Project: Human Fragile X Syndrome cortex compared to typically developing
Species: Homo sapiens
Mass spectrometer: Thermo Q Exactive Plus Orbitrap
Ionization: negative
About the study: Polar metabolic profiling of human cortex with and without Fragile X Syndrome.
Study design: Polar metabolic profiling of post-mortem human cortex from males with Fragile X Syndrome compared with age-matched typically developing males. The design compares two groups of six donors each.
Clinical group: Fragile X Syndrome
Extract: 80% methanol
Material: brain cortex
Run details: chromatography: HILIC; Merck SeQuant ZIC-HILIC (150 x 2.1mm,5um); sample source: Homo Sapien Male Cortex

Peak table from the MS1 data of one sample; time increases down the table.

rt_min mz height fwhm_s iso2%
5.80 277.073 3.6e4 17 -
5.80 86.023 3.4e4 26 -
5.80 136.996 3.2e4 20 -
5.80 395.102 2.9e4 19 -
5.81 558.140 1.3e5 26 -
5.81 267.216 4.2e4 22 -
5.81 424.116 3.1e4 26 -
5.83 131.035 1.4e5 7 -
5.83 267.085 1.1e5 23 -
5.83 425.112 1.1e5 23 -
5.83 245.078 1.1e5 34 -
5.83 130.040 8.8e4 7 -
5.83 129.031 5.6e4 26 -
5.83 319.097 4.1e4 33 -
5.83 128.081 3.8e4 24 -
5.83 133.040 3.8e4 7 -
5.83 266.929 3.5e4 6 -
5.83 184.062 3.1e4 7 -
5.83 153.991 3.1e4 32 -
5.85 128.029 1.0e5 6 -
5.85 206.163 4.2e4 129 -
5.85 126.055 3.6e4 17 -
5.85 113.047 3.0e4 9 -
5.86 352.051 7.7e4 20 -
5.87 149.044 1.9e5 20 -
5.87 155.009 8.2e4 17 -
5.87 150.039 5.5e4 19 -
5.87 220.147 4.2e4 11 -
5.87 135.944 3.9e4 114 -
5.87 95.024 3.2e4 6 -
5.88 312.051 1.5e5 16 -
5.88 517.136 1.5e5 16 -
5.88 330.167 5.7e4 36 -
5.88 419.102 3.6e4 32 -
5.90 128.040 7.3e4 9 -
5.90 89.031 6.0e4 7 -
5.90 153.066 5.6e4 19 -
5.90 147.066 4.4e4 6 -
5.90 128.048 4.0e4 7 -
5.90 267.116 3.6e4 7 -
5.90 97.039 3.6e4 10 -
5.92 236.005 8.9e4 16 -
5.92 290.136 5.5e4 32 -
5.92 256.094 4.7e4 26 -
5.92 165.076 4.1e4 16 -
5.92 319.078 3.8e4 16 -
5.92 518.140 3.5e4 19 -
5.92 527.002 3.0e4 17 -
5.93 460.115 1.5e5 16 -
5.93 539.118 6.1e4 12 -
5.95 320.062 3.1e5 14 -
5.95 302.052 2.8e5 14 -
5.95 185.056 2.0e5 20 -
5.95 349.126 3.9e4 10 -
5.95 141.066 3.3e4 25 -
5.95 412.111 6.4e4 17 -
5.95 499.118 6.3e4 14 10
5.97 215.067 2.1e5 22 -
5.97 449.025 9.3e4 19 -
5.97 197.056 7.1e4 20 -
5.97 482.097 6.5e4 14 -
5.97 493.146 4.9e4 14 -
5.97 283.068 4.5e4 17 -
5.97 137.060 3.9e4 17 -
5.97 130.050 3.9e4 24 -
5.97 442.097 3.8e4 12 -
5.97 166.065 3.6e4 95 -
5.97 174.012 3.1e4 22 -
5.97 115.086 3.1e4 16 -
5.98 268.060 1.8e5 26 -
5.98 305.081 4.1e4 32 -
5.99 89.026 1.1e5 6 -
5.99 441.082 8.8e4 12 -
5.99 116.049 8.1e4 16 -
5.99 423.072 6.4e4 12 -
5.99 329.048 4.4e4 13 -
5.99 333.094 4.0e4 16 -
5.99 320.173 3.6e4 20 -
5.99 414.127 3.2e4 16 -
5.99 137.071 3.1e4 23 -
6.02 187.072 2.5e5 26 -
6.02 155.082 1.5e5 26 -
6.02 383.077 2.9e4 13 -
6.02 225.064 8.8e4 16 -
6.04 429.152 3.2e4 22 -
6.04 337.061 3.1e4 14 -
6.07 366.050 2.2e5 14 7
6.07 74.023 2.0e5 26 -
6.07 177.033 1.5e5 29 -
6.07 365.999 8.3e4 13 -
6.07 143.045 6.0e4 25 -
6.07 351.105 4.8e4 13 -
6.07 199.097 4.3e4 46 -
6.07 96.008 3.7e4 32 -
6.07 127.022 3.7e4 16 -
6.07 413.124 5.2e4 15 -
6.09 336.058 2.2e5 14 -
6.09 338.073 1.5e5 17 -
6.09 106.980 8.9e4 6 -
6.09 140.985 6.4e4 17 -
6.09 175.024 3.8e4 19 -
6.09 145.013 3.5e4 35 -
6.09 349.059 3.5e4 17 -
6.09 302.069 3.0e4 15 -
6.10 375.054 4.8e4 13 -
6.12 131.034 1.1e5 12 -
6.12 84.044 7.0e4 25 -
6.12 93.008 3.7e4 16 -
6.14 83.024 2.3e5 6 -
6.14 82.029 2.0e5 30 -
6.14 145.051 1.8e5 7 -
6.14 116.034 1.7e5 22 -
6.14 150.066 9.7e4 9 -
6.14 136.051 8.7e4 7 -
6.14 118.040 8.1e4 9 -
6.14 133.051 7.2e4 9 -
6.14 186.078 6.3e4 7 -
6.14 124.984 4.8e4 14 -
6.14 112.987 4.5e4 42 -
6.14 214.015 4.3e4 17 -
6.14 89.031 3.7e4 14 -
6.14 176.002 3.3e4 22 -
6.14 126.055 3.2e4 41 -
6.14 112.039 3.0e4 22 -
6.14 113.034 3.0e4 12 -
6.16 145.061 1.5e5 16 -
6.16 111.008 1.2e5 51 -
6.16 267.098 1.1e5 56 -
6.16 190.035 9.7e4 32 -
6.16 130.040 7.7e4 9 -
6.16 175.062 6.4e4 9 -
6.16 189.077 5.5e4 12 -
6.16 100.039 5.4e4 81 -
6.16 86.023 4.2e4 16 -
6.16 98.035 4.2e4 16 -
6.16 125.035 4.1e4 10 -
6.16 198.078 3.9e4 6 -
6.16 148.062 3.7e4 12 -
6.16 154.061 3.4e4 19 -
6.16 131.070 3.1e4 42 -
6.17 274.074 3.2e4 13 -
6.19 99.008 1.6e5 35 -
6.19 292.167 6.1e4 25 -
6.19 381.116 3.8e4 32 -
6.19 191.044 3.5e4 14 -
6.19 102.018 3.5e4 30 -
6.19 340.015 3.2e4 17 -
6.19 242.078 1.2e5 19 -
6.21 253.019 3.1e4 30 -
6.22 226.996 2.5e5 49 -
6.24 115.075 2.3e5 23 -
6.24 121.049 1.8e5 19 -
6.24 95.979 1.4e5 55 -
6.24 126.904 1.1e5 19 -
6.24 228.993 8.9e4 42 -
6.24 174.016 7.4e4 22 -
6.24 104.034 4.2e4 25 -
6.24 118.050 3.1e4 16 -
6.24 317.019 1.9e5 18 -
6.26 121.028 2.9e5 17 -
6.26 222.098 7.9e4 19 -
6.26 113.023 5.8e4 36 -
6.26 144.957 4.2e4 14 -
6.26 225.024 4.4e4 18 -
6.28 346.082 1.0e5 15 -
6.28 130.022 4.9e4 54 -
6.28 137.060 4.3e4 55 -
6.28 122.967 4.2e4 22 -
6.29 272.972 9.4e4 13 -
6.31 106.980 3.1e5 17 -
6.31 145.061 1.9e5 10 -
6.31 185.021 9.2e4 28 -
6.31 123.901 6.2e4 51 -
6.31 146.972 5.3e4 16 -
6.33 125.990 1.3e5 19 -
6.33 376.934 6.6e4 19 -
6.33 122.975 5.2e4 19 -
6.33 298.957 4.9e4 19 -
6.33 180.033 4.3e4 20 -
6.33 202.968 2.9e4 12 -
6.36 369.061 1.6e5 13 3
6.36 107.035 1.1e5 4 -
6.36 294.110 3.7e4 38 -
6.38 185.092 1.2e5 29 -
6.38 155.045 1.2e5 20 -
6.38 158.045 9.0e4 23 -
6.38 223.028 8.1e4 17 -
6.38 185.042 5.2e4 13 -
6.38 146.081 3.7e4 23 -
6.38 124.998 3.0e4 9 -
6.41 244.065 2.8e5 18 -
6.41 115.075 2.4e5 12 -
6.41 265.044 8.6e4 17 -
6.41 286.189 5.6e4 26 -
6.41 117.055 4.6e4 76 -
6.41 194.939 4.6e4 26 -
6.41 100.984 4.1e4 121 -
6.41 127.050 3.5e4 23 -
6.41 140.965 3.1e4 9 -
6.41 201.113 2.9e4 22 -
6.43 121.028 2.9e5 6 -
6.43 127.075 4.9e4 103 -
6.43 201.124 4.5e4 20 -
6.43 183.040 3.3e4 22 -
6.43 186.114 3.3e4 43 -
6.45 190.091 5.5e4 29 -
6.45 326.088 4.9e4 17 -
6.45 391.572 3.5e4 9 -
6.45 245.067 3.2e4 16 -
6.48 165.076 1.9e5 17 -
6.48 293.115 9.5e4 39 -
6.48 784.152 6.2e4 30 -
6.48 145.086 3.9e4 30 -
6.50 417.078 7.4e4 13 -
6.50 171.040 5.4e4 20 -
6.53 83.024 2.1e5 6 -
6.53 145.051 1.9e5 6 -
6.53 120.056 1.4e5 6 -
6.53 92.024 1.1e5 6 -
6.53 148.051 1.1e5 4 -
6.53 131.034 1.1e5 20 -
6.53 130.040 1.0e5 6 -
6.53 157.051 9.8e4 6 -
6.53 136.051 9.8e4 6 -
6.53 122.035 9.1e4 4 -
6.53 134.035 8.8e4 6 -
6.53 150.066 7.5e4 6 -
6.53 74.992 6.6e4 43 -
6.53 194.905 6.3e4 56 -
6.53 151.016 5.9e4 10 -
6.53 89.030 3.7e4 9 -
6.53 110.024 3.7e4 9 -
6.53 230.998 3.0e4 18 -
6.55 151.018 1.4e5 10 -
6.55 213.000 1.2e5 22 -
6.55 344.067 8.3e4 18 -
6.55 151.044 5.6e4 6 -
6.55 151.013 5.2e4 6 -
6.55 233.078 4.2e4 17 -
6.55 151.005 2.9e4 9 -
6.57 279.099 3.0e5 26 -
6.57 173.056 1.6e5 17 -
6.57 151.006 7.8e4 9 -
6.57 151.038 5.4e4 9 -
6.57 308.099 5.2e4 19 -
6.57 207.044 4.9e4 17 -
6.57 110.975 3.9e4 62 -
6.57 188.981 3.5e4 20 -
6.57 252.993 3.2e4 13 -
6.58 463.203 4.1e4 20 -
6.60 170.996 2.1e5 84 -
6.60 151.019 1.6e5 13 -
6.60 258.182 1.6e5 32 -
6.60 215.103 8.2e4 29 -
6.60 116.927 6.7e4 82 -
6.60 139.006 4.5e4 46 -
6.60 150.965 4.5e4 6 -
6.60 347.024 4.2e4 14 -
6.60 917.480 3.4e4 13 -
6.62 121.050 5.3e4 6 -
6.62 477.218 4.4e4 17 -
6.62 401.089 4.1e4 15 -
6.62 228.974 3.3e4 16 -
6.62 199.097 3.2e4 17 -
6.65 105.045 7.3e4 14 -
6.65 303.060 4.0e4 14 -
6.65 118.050 3.1e4 10 -
6.65 417.182 3.0e4 23 -
6.65 287.136 4.4e4 25 -
6.67 78.958 7.8e4 22 -
6.67 280.102 4.4e4 26 -
6.67 191.005 3.8e4 17 -
6.67 182.988 3.4e4 17 -
6.67 341.016 3.4e4 16 -
6.67 259.059 3.2e4 15 -
6.67 173.117 3.1e4 85 -
6.67 155.107 3.1e4 42 -
6.68 345.023 7.2e4 15 -
6.69 305.029 9.8e4 14 -
6.69 220.101 5.9e4 28 -
6.69 232.082 5.3e4 19 -
6.69 327.012 5.2e4 13 -
6.69 372.971 4.5e4 27 -
6.69 113.034 3.8e4 22 -
6.69 185.056 3.5e4 17 -
6.69 151.011 3.3e4 10 -
6.69 152.033 2.9e4 9 -
6.70 225.099 1.6e5 27 -
6.72 456.100 1.1e5 15 -
6.72 151.044 5.3e4 12 -
6.72 478.082 3.9e4 16 -
6.72 214.021 3.8e4 22 -
6.72 151.006 3.2e4 12 -
6.74 77.968 6.7e4 151 -
6.74 198.954 5.6e4 111 -
6.74 151.085 4.0e4 9 -
6.74 174.977 3.8e4 17 -
6.75 228.051 1.8e5 18 -
6.77 132.056 2.2e5 16 -
6.77 91.029 1.2e5 14 -
6.77 123.055 8.5e4 22 -
6.77 122.035 6.2e4 13 -
6.77 434.118 5.7e4 13 -
6.77 133.051 5.7e4 13 -
6.77 261.088 5.6e4 26 -
6.77 294.993 5.4e4 25 -
6.77 133.015 4.9e4 19 -
6.77 147.067 4.4e4 13 -
6.77 162.066 4.3e4 12 -
6.77 201.124 4.3e4 25 -
6.77 144.056 4.2e4 13 -
6.77 93.008 4.1e4 14 -
6.77 320.040 4.1e4 16 -
6.77 175.062 3.6e4 14 -
6.77 356.147 3.3e4 32 -
6.77 344.059 3.9e4 14 -
6.77 413.179 3.0e4 33 -
6.79 109.040 2.3e5 14 -
6.79 304.067 1.9e5 19 -
6.79 83.024 1.9e5 7 -
6.79 227.103 1.8e5 28 -
6.79 145.051 1.5e5 13 -
6.79 150.041 1.3e5 20 -
6.79 148.051 1.1e5 6 -
6.79 92.024 7.1e4 7 -
6.79 134.035 6.9e4 13 -
6.79 587.159 6.6e4 14 -
6.79 118.040 6.6e4 14 -
6.79 121.051 6.0e4 12 -
6.79 110.035 4.8e4 16 -
6.79 189.077 4.5e4 25 -
6.79 198.078 3.8e4 7 -
6.79 86.023 3.7e4 7 -
6.79 187.061 3.4e4 19 -
6.79 917.982 3.3e4 19 -
6.79 282.101 3.2e4 16 -
6.79 146.071 3.2e4 7 -
6.79 95.024 3.1e4 12 -
6.82 177.040 1.9e5 23 -
6.82 255.110 1.0e5 39 -
6.82 436.088 5.7e4 14 -
6.82 124.039 4.0e4 53 -
6.82 283.081 7.7e4 17 -
6.84 121.028 2.9e5 52 -
6.84 565.177 1.6e5 15 5
6.84 115.039 9.1e4 32 -
6.84 464.036 3.7e4 22 -
6.84 217.083 2.9e4 20 -
6.84 96.984 2.9e4 23 -
6.86 159.102 4.5e4 170 -
6.86 192.022 3.4e4 36 -
6.86 136.996 3.1e4 13 -
6.87 493.173 2.9e4 22 -
6.89 168.077 9.3e4 20 -
6.89 89.026 7.8e4 14 -
6.89 105.045 5.8e4 4 -
6.89 215.092 3.2e4 36 -
6.89 334.108 3.1e4 20 -
6.89 216.088 3.1e4 22 -
6.91 204.087 2.8e5 20 -
6.91 180.059 1.2e5 17 -
6.91 260.134 1.0e5 26 -
6.91 215.032 1.0e5 19 -
6.91 485.141 9.8e4 13 -
6.91 285.073 7.5e4 27 -
6.91 186.077 6.0e4 23 -
6.91 258.921 5.6e4 82 -
6.91 187.108 4.8e4 17 -
6.91 217.119 3.9e4 14 -
6.91 746.251 3.8e4 7 -
6.91 152.001 3.5e4 16 -
6.91 186.114 3.3e4 16 -
6.91 319.027 3.0e4 16 -
6.94 174.954 5.2e4 43 -
6.94 354.083 4.1e4 19 -
6.94 101.071 3.9e4 16 -
6.94 220.046 3.4e4 13 -
6.94 507.123 3.0e4 17 -
6.96 101.023 1.8e5 58 -
6.96 349.038 5.0e4 21 -
6.96 207.996 5.0e4 17 -
6.96 304.981 4.9e4 14 -
6.96 421.079 3.7e4 13 -
6.96 291.121 3.6e4 9 -
6.96 286.970 8.9e4 16 -
6.98 232.924 1.4e5 28 -
6.98 237.088 9.4e4 23 -
6.98 336.899 4.2e4 69 -
6.98 442.139 3.2e4 12 -
6.98 253.019 3.1e4 13 -
6.98 154.061 2.9e4 36 -
6.98 367.099 2.9e4 23 -
6.99 383.123 2.6e5 9 2
7.01 354.032 3.1e5 13 7
7.01 208.993 1.9e5 16 -
7.01 405.106 7.4e4 12 -
7.01 399.097 7.3e4 12 -
7.01 140.071 6.7e4 129 -
7.01 228.099 6.3e4 17 -
7.01 119.049 6.1e4 16 -
